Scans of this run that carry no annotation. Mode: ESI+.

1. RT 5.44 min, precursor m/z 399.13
> 20 %: 381.0754 / 382.0456
5–20 %: 363.1729 / 355.0506 / 380.1028 / 353.0356 / 367.2722 / 339.0852 / 364.0186
≤ 5 %: 354.1136 / 334.9824 / 338.2464 / 340.1449 / 390.0841 / 310.0492 / 337.0347 / 286.1102 / 311.0732

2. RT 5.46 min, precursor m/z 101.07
> 20 %: 72.9749 / 72.0332
5–20 %: 56.0345

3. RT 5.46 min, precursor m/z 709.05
> 20 %: 691.0471 / 690.1719
5–20 %: 665.1458 / 646.1041 / 647.2119 / 673.0131 / 655.5156 / 663.3521 / 521.5602 / 397.4503 / 567.3623 / 664.2759 / 637.0551 / 471.7929 / 501.7875 / 600.1571 / 405.3345 / 485.0988

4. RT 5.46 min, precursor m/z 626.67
> 20 %: 609.1551 / 608.0226 / 590.9880
5–20 %: 590.0002 / 582.3288 / 565.3572 / 580.0226 / 573.0562 / 583.1688 / 564.2443 / 546.0612 / 580.7850 / 567.1260 / 610.1486 / 600.1808 / 486.3403 / 572.2296 / 594.1457

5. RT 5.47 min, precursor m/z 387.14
> 20 %: 369.0375 / 370.1314
5–20 %: 341.0028 / 343.1477 / 350.9453 / 341.9828 / 325.2158 / 327.1227
≤ 5 %: 323.0151 / 352.1470 / 355.1084 / 307.1208 / 377.8927 / 333.1766 / 299.2359 / 244.1121 / 358.9975 / 327.7585

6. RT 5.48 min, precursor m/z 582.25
> 20 %: 564.0541 / 565.1354 / 546.0062 / 538.2172 / 546.9770
5–20 %: 529.0312 / 563.3985 / 536.1097 / 537.1865 / 519.0648 / 523.0862 / 550.3643 / 454.2700 / 521.3958 / 521.9949
≤ 5 %: 555.2066 / 376.2159 / 510.5511

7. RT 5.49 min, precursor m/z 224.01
> 20 %: 206.0241 / 205.1268 / 178.1032
5–20 %: 207.0222 / 196.1115 / 179.1018 / 209.0496 / 177.1288 / 164.0054 / 165.0894 / 181.0017 / 182.0190 / 180.1720 / 195.1447 / 163.1239 / 192.9782
≤ 5 %: 138.9915 / 154.2003

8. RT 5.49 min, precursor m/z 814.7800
> 20 %: 796.0045 / 797.0775 / 770.0280
5–20 %: 734.3391 / 779.1105 / 734.8922 / 770.8784 / 650.8607 / 778.3073 / 627.3168 / 702.8022 / 617.8818 / 300.2625 / 544.5433 / 517.0518 / 406.9924 / 780.0124 / 425.3247

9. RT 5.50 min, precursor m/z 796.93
> 20 %: 779.2173 / 778.1990 / 753.2041 / 752.2565
5–20 %: 715.9307 / 734.3416 / 761.4014 / 765.7520 / 759.8502 / 780.0758 / 671.1519 / 644.1523 / 473.9520 / 725.6158 / 500.2112 / 654.2253 / 492.4023 / 755.3085

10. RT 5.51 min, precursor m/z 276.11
> 20 %: 258.0822 / 259.0434 / 230.0517
5–20 %: 232.1008 / 248.0732 / 240.2006 / 216.0896 / 214.0951 / 257.1514 / 202.0300 / 216.9886 / 233.0929
≤ 5 %: 231.0033 / 220.1298 / 247.2900 / 246.0387 / 190.1048 / 200.0338

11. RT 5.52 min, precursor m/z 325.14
> 20 %: 307.0860 / 268.0957 / 269.1538 / 308.0880
5–20 %: 281.1705 / 279.1053 / 289.1366 / 263.2054 / 265.2111 / 280.1617 / 297.1379
≤ 5 %: 235.2356 / 283.2343 / 292.9771 / 212.1489 / 252.0435 / 225.0732 / 262.0786

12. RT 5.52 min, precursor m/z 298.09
> 20 %: 280.0231 / 279.1501 / 281.0230
5–20 %: 252.1088 / 254.1868 / 251.1127 / 238.1574 / 253.1418 / 261.9054 / 164.1162 / 236.0886 / 217.0735
≤ 5 %: 239.0670 / 235.0263 / 268.2123 / 256.2206 / 223.1633 / 288.8957

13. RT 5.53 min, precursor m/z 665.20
> 20 %: 647.0933 / 648.0375 / 621.2800
5–20 %: 603.1432 / 628.5754 / 629.8811 / 646.1602 / 656.6707 / 629.2278 / 593.7779 / 601.7516 / 610.6772 / 633.3820 / 604.7131 / 340.2853 / 548.9710 / 586.3544
≤ 5 %: 585.2139

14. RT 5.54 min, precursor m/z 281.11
> 20 %: 263.0104 / 264.0750
5–20 %: 237.1291 / 262.1232 / 235.0993 / 245.0891 / 165.0406 / 253.2005 / 221.0464 / 236.0811 / 220.1266 / 219.1593 / 234.2739
≤ 5 %: 208.1345 / 209.0937 / 207.1515 / 251.0983 / 180.1108

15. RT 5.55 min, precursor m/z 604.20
> 20 %: 586.0488 / 568.9481 / 587.0712 / 560.1950
5–20 %: 585.3759 / 567.8808 / 551.1130 / 542.4741 / 572.2197 / 558.0287 / 505.0829 / 522.2071 / 477.2839
≤ 5 %: 480.9019 / 559.2572 / 543.1819 / 540.1843 / 522.9093

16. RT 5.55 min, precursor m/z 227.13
> 20 %: 209.0452
5–20 %: 210.0446 / 180.9959 / 191.0296 / 199.0919 / 217.9044 / 167.9286 / 196.0626 / 183.1658 / 153.0517
≤ 5 %: 167.0423 / 139.0269 / 181.9831 / 208.1129 / 95.1189 / 169.0385 / 171.0203 / 163.1281

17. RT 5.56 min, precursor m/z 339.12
> 20 %: 321.0833
5–20 %: 322.1187 / 293.0608 / 295.0936 / 320.1176 / 303.0403 / 277.1541 / 294.1685
≤ 5 %: 307.1402 / 275.0458 / 278.0611 / 279.0186 / 302.0922 / 286.0366 / 304.0720 / 311.1849 / 207.0789 / 259.1605

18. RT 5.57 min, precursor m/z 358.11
> 20 %: 340.0658 / 341.0321
5–20 %: 314.1879 / 312.0919 / 322.0194 / 339.1500 / 322.9443 / 313.1509
≤ 5 %: 315.2620 / 298.1909 / 326.0270 / 330.1599 / 294.1084 / 296.1879 / 297.0755 / 299.1673 / 304.8051 / 269.0137

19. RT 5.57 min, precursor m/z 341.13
> 20 %: 323.0567 / 324.0946
5–20 %: 297.0578 / 295.1474 / 305.1840 / 322.2166 / 281.1425 / 280.2222 / 313.0251
≤ 5 %: 309.0838 / 279.1718 / 296.1765 / 282.1200 / 298.1663 / 182.2331 / 253.0169

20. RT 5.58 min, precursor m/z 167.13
> 20 %: 110.9862 / 148.9174 / 124.9770 / 149.9446 / 139.9449
5–20 %: 125.8844 / 139.0367 / 123.9506 / 121.1362
≤ 5 %: 84.0894 / 84.8969 / 152.0345 / 119.0920 / 105.0825

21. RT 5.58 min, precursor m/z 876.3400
> 20 %: 858.0811 / 832.3184 / 802.9545 / 301.1994 / 680.5843 / 841.2032 / 812.8489 / 759.3756 / 854.3395 / 356.9182 / 846.2358
5–20 %: 563.2568 / 814.3928 / 670.9927 / 789.2432 / 364.9518 / 431.3885 / 697.9175

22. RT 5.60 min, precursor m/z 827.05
> 20 %: 809.1725 / 808.3173 / 791.0522 / 765.0518 / 783.1386 / 772.3893 / 767.1465 / 747.1149 / 627.2145
5–20 %: 625.1533 / 547.4183 / 412.2567 / 429.2270 / 626.3840 / 585.2443 / 544.1686 / 419.4028 / 746.0763

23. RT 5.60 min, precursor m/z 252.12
> 20 %: 234.0920 / 235.1129
5–20 %: 233.1288 / 208.1352 / 219.9376 / 206.0031 / 192.1189 / 206.9902 / 190.1129 / 164.0901 / 178.1152 / 242.8403 / 192.9815 / 224.0596 / 220.8252
≤ 5 %: 216.0989 / 194.1262 / 209.1030

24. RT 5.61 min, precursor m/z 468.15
> 20 %: 450.1276 / 449.2222 / 451.0348 / 432.0536
5–20 %: 424.0676 / 422.1649 / 432.9972 / 406.2451 / 423.1122 / 407.1940 / 405.0939
≤ 5 %: 388.0900 / 431.0305 / 421.2509 / 425.2000 / 436.1194 / 390.0182 / 408.1757

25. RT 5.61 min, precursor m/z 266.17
> 20 %: 248.0516 / 222.1069
5–20 %: 204.0752 / 248.9585 / 220.0987 / 206.1999 / 230.1030 / 238.1752 / 231.0397
≤ 5 %: 191.9246 / 208.1279 / 221.0965 / 224.0554 / 179.9459 / 178.1593 / 201.9776 / 234.0548 / 206.9964

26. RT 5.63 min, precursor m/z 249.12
> 20 %: 231.0419 / 203.1258 / 230.0834
5–20 %: 231.9823 / 189.0842 / 205.1617 / 221.0808 / 204.0575 / 190.0377 / 219.2341 / 207.0934
≤ 5 %: 188.0272 / 217.0410 / 187.1541 / 213.1622 / 193.1274 / 202.0835 / 176.0335

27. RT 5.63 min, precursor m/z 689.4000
> 20 %: 671.0206 / 672.0253 / 645.1751
5–20 %: 609.2495 / 658.1157 / 500.8610 / 644.0569 / 646.3474 / 514.8398 / 680.9207 / 592.1546 / 606.9824 / 260.1666 / 628.0952 / 541.9331 / 654.3169 / 557.9610 / 672.8145

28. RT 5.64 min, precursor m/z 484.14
> 20 %: 466.0702 / 467.0856 / 465.1547 / 449.1339
5–20 %: 448.1271 / 440.1891 / 439.1291 / 438.0614 / 422.1271 / 447.1646 / 404.2259 / 430.8561
≤ 5 %: 453.2480 / 423.0535 / 421.1623 / 424.1742 / 395.1111 / 394.2140

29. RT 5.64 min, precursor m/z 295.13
> 20 %: 277.0737 / 276.1263
5–20 %: 278.0322 / 251.0449 / 249.0441 / 259.0609 / 233.0643 / 248.0997 / 250.1166 / 234.1308 / 231.0029 / 235.1123 / 260.0746
≤ 5 %: 236.9724 / 266.9601 / 220.2293 / 179.0712 / 232.2115

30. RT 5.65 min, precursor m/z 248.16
> 20 %: 248.1607 / 230.0451 / 203.0447 / 230.9589
5–20 %: 216.0312 / 202.0970 / 189.1854 / 204.0556 / 220.1691 / 159.0103 / 188.1749 / 136.1136 / 219.0294 / 206.1728 / 201.1086 / 162.0755 / 159.9904 / 239.0583

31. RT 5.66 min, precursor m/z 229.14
> 20 %: 210.9808 / 212.0166
5–20 %: 198.0532 / 128.8976 / 146.9103 / 169.1372 / 183.1965 / 158.9747 / 192.9263 / 170.1214 / 201.0221 / 155.9615
≤ 5 %: 130.0171 / 187.0357 / 184.0823 / 185.1717 / 142.1095 / 150.9761

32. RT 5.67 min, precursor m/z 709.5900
> 20 %: 691.1747 / 692.0979 / 673.1072
5–20 %: 665.2962 / 440.1701 / 678.9557 / 648.1300 / 677.2651 / 593.0527 / 637.0864 / 673.9901 / 240.1585 / 589.7704 / 663.9803 / 645.3071 / 612.2755
≤ 5 %: 555.2598 / 237.1000

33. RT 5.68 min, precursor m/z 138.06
> 20 %: 95.8663 / 119.9249 / 121.0567 / 109.9136 / 110.9778 / 97.0000 / 93.8796
5–20 %: 95.0409 / 56.0651 / 81.9877
≤ 5 %: 71.9735 / 67.8953 / 109.0067 / 108.1073 / 79.0264 / 76.9545 / 84.0229

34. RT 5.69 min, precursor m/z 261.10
> 20 %: 218.9245 / 243.1005 / 244.0643
5–20 %: 132.0861 / 215.1181 / 217.1077 / 242.1955 / 233.1468 / 85.9208 / 229.0544 / 201.9120 / 225.0576 / 216.0376 / 197.9722
≤ 5 %: 230.1275 / 176.0978 / 232.0926 / 200.0244

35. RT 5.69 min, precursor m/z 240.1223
> 20 %: 221.9686 / 240.1193
5–20 %: 194.0687 / 222.9356 / 180.0305 / 196.0086 / 195.1544 / 212.1263 / 208.0894 / 198.0334 / 230.8999
≤ 5 %: 177.9004 / 177.1458 / 154.1794 / 162.0996 / 204.9728 / 204.0915 / 149.1707

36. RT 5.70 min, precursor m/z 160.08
> 20 %: 141.9361 / 131.8862 / 143.0856
5–20 %: 99.9412 / 117.9786 / 113.9808 / 116.0100 / 151.1929 / 117.0131 / 127.9307 / 124.8993 / 87.9242
≤ 5 %: 86.9836 / 143.9686 / 97.8972 / 123.9247 / 96.0845 / 114.8499

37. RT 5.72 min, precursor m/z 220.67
> 20 %: 203.0105 / 202.0898 / 174.9963
5–20 %: 177.9489 / 176.0804 / 192.0380 / 174.1368 / 160.9934 / 178.9999 / 177.0537 / 204.1993 / 193.1076 / 191.1642 / 159.9922 / 136.1433 / 164.0612 / 161.9688 / 211.2240

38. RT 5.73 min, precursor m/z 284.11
> 20 %: 266.0968 / 267.0516
5–20 %: 265.1559 / 238.1143 / 224.1147 / 240.1558 / 239.1361 / 256.0821 / 248.1732 / 249.1737 / 222.2531 / 210.1473
≤ 5 %: 274.8696 / 247.2518 / 252.0042 / 223.1492 / 220.1339 / 154.0212

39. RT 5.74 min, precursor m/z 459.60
> 20 %: 441.2128 / 442.0567 / 423.9931
5–20 %: 443.0249 / 423.0544 / 414.1125 / 424.9407 / 440.6924 / 416.2514 / 412.9815 / 415.1320 / 397.1721 / 431.0614 / 394.9767 / 398.1175 / 396.0517
≤ 5 %: 427.1703 / 399.0466

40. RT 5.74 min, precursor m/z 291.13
> 20 %: 273.0388 / 274.1072 / 247.0676 / 272.1566
5–20 %: 246.0398 / 245.0759 / 229.1425 / 263.1481 / 244.2160 / 230.0446 / 231.1875 / 254.9062
≤ 5 %: 261.2183 / 232.1426 / 282.0354 / 228.2582 / 260.2758 / 259.0435

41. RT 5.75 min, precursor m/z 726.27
> 20 %: 708.2039 / 709.0871 / 689.9066
5–20 %: 665.0533 / 707.6582 / 673.0374 / 717.1794 / 691.0745 / 668.7826 / 284.2036 / 664.0921 / 682.0629 / 571.9957 / 645.4847 / 494.3257 / 494.8696
≤ 5 %: 628.2034 / 511.1749

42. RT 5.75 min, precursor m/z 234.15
> 20 %: 216.0588
5–20 %: 188.1268 / 217.0077 / 192.1311 / 190.0248 / 205.9512 / 174.0677 / 175.1479
≤ 5 %: 202.0763 / 219.1515 / 178.0847 / 176.0176 / 203.9846 / 189.0360 / 150.0886 / 198.0853 / 177.0030 / 162.1351

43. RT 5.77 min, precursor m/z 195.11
> 20 %: 177.0565 / 151.0365
5–20 %: 148.9678 / 107.9936 / 137.9936 / 152.9449 / 167.0741 / 178.1188 / 134.9727 / 88.8966
≤ 5 %: 133.0983 / 138.9256 / 168.1424 / 176.1767 / 150.0101 / 136.1040 / 152.0519 / 108.9284

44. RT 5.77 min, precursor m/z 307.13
> 20 %: 289.1315 / 288.0708
5–20 %: 263.1030 / 290.0807 / 261.0940 / 262.0312 / 271.0958 / 245.0923 / 246.1093 / 279.0126 / 248.1103
≤ 5 %: 275.2051 / 260.1363 / 264.2564 / 270.2556 / 246.9632 / 276.2452 / 176.0956

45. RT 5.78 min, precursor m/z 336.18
> 20 %: 318.0551 / 319.0196
5–20 %: 292.1292 / 290.0819 / 300.1234 / 304.1001 / 275.0348 / 291.0161 / 274.1689 / 301.0714 / 272.1010 / 293.0590 / 276.0862 / 308.2374
≤ 5 %: 262.1735 / 246.2315 / 248.2266 / 263.0177

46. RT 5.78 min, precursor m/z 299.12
> 20 %: 281.0810 / 280.1107 / 282.0320
5–20 %: 253.0247 / 255.0280 / 237.0254 / 271.1114 / 263.0754 / 267.1056 / 254.0936 / 238.1218 / 239.0679
≤ 5 %: 240.2552 / 256.0948 / 226.1448 / 264.2626 / 227.1669 / 252.2037

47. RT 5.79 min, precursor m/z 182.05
> 20 %: 163.9988
5–20 %: 139.9634 / 165.0160 / 154.0905 / 136.0359 / 140.8881
≤ 5 %: 136.9006 / 139.1121 / 137.9239 / 161.9592 / 94.9945 / 133.8281 / 125.0614

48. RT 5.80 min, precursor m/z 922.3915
> 20 %: 719.1938 / 720.2986
5–20 %: 391.1530 / 630.1628 / 905.0645 / 534.3630 / 445.1587 / 532.3255
≤ 5 %: 302.1873 / 261.9954 / 719.7128 / 833.4012 / 887.3246 / 879.3769 / 861.0913 / 631.0254

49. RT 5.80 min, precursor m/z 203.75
> 20 %: 184.9751 / 185.9982 / 176.1275
5–20 %: 161.9691 / 159.0103 / 125.9014 / 174.9639 / 161.0373 / 100.0093 / 186.9591 / 157.0079 / 140.0577 / 168.0420 / 157.9860 / 159.9736 / 167.0555 / 147.1013
≤ 5 %: 174.0999

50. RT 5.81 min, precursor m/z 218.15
> 20 %: 200.0162 / 171.9966
5–20 %: 167.9825 / 190.0626 / 201.0183 / 174.0118 / 185.9031 / 176.0800
≤ 5 %: 161.9242 / 120.0446 / 174.8574 / 158.1458 / 203.1392 / 125.9920 / 127.9844 / 155.9502 / 143.9851 / 144.9801

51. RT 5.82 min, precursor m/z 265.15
> 20 %: 247.0784 / 221.0528 / 248.1104
5–20 %: 205.1010 / 219.0565 / 237.1471 / 229.2485
≤ 5 %: 233.1801 / 220.0315 / 179.0694 / 193.1661 / 222.9352 / 256.1931 / 191.1726 / 176.1724 / 201.0042 / 206.0754

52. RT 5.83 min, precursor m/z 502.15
> 20 %: 484.0938 / 484.9074 / 466.9747
5–20 %: 466.1824 / 458.0849 / 456.0081 / 440.1479 / 448.8589 / 457.0906 / 439.0053
≤ 5 %: 441.0017 / 438.1453 / 448.1870 / 431.0573 / 482.8713 / 415.1007 / 459.2500 / 421.8649

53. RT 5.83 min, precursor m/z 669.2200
> 20 %: 651.0316 / 633.1110
5–20 %: 650.2445 / 651.8525 / 507.1855 / 624.9356 / 605.1296 / 606.1497 / 646.4966 / 638.2672 / 277.1896 / 607.1748 / 609.8771 / 623.0029 / 477.8336 / 586.0314 / 567.4307 / 501.7893

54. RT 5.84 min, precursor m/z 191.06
> 20 %: 173.0618 / 149.8580 / 173.9296 / 148.9590
5–20 %: 158.9514 / 163.0390 / 145.9256 / 148.1306 / 108.9797 / 145.0970 / 135.0878 / 161.0530 / 181.8491 / 167.8732 / 128.9969 / 130.9233 / 118.9209 / 147.0414

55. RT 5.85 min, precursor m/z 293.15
> 20 %: 275.1060 / 263.1142
5–20 %: 293.1543 / 274.2638 / 276.1346 / 247.1186 / 249.1543 / 265.1218
≤ 5 %: 248.0872 / 154.0632 / 136.0440 / 231.0846 / 135.0481 / 257.0046 / 233.1026 / 205.0964 / 246.1218 / 219.1331

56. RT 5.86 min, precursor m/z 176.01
> 20 %: 157.9362 / 147.9675 / 129.9865
5–20 %: 159.0785 / 134.0116 / 144.0398 / 146.9605 / 167.1605
≤ 5 %: 156.8672 / 142.9669 / 112.0178 / 115.0625 / 132.9498 / 116.0597 / 71.0637

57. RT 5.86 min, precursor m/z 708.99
> 20 %: 690.2167 / 691.1158 / 664.5200 / 665.3123 / 672.8394
5–20 %: 672.1762 / 630.3348 / 629.4829 / 654.1396 / 522.2144 / 661.9225 / 681.2203 / 691.8928 / 627.2149 / 662.4257 / 485.2521 / 359.2515 / 663.5223

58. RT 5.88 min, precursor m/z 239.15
> 20 %: 132.9806 / 220.9772 / 88.8800
5–20 %: 176.9541 / 195.0656 / 151.0211 / 222.0292 / 193.0529 / 211.1598
≤ 5 %: 179.0201 / 165.0854 / 197.1807 / 203.0913

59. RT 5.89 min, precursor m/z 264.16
> 20 %: 246.0586 / 247.0015
5–20 %: 218.1761 / 220.1431 / 204.1446 / 190.0026 / 228.0939 / 232.1169 / 236.1356 / 192.1278
≤ 5 %: 222.0913 / 202.0623 / 217.0404 / 174.2168 / 177.1868 / 206.1508 / 146.0541 / 249.1706

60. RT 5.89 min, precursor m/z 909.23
> 20 %: 890.3847 / 890.9856 / 721.3199 / 891.7894 / 865.2531 / 874.2433 / 864.2183 / 423.4047 / 596.2757 / 829.1873 / 766.3461
5–20 %: 403.9124 / 847.9987 / 872.1521 / 886.8433 / 873.0640 / 694.6410 / 428.9652

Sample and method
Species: Spheciospongia vesparium
MS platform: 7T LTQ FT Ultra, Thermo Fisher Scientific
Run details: material: seawater dissolved organic matter extract; method: reverse phase LC, positive ESI, FT-ICR; setting: near-shore hard bottom reef; treatment: inhalant reef water
Title: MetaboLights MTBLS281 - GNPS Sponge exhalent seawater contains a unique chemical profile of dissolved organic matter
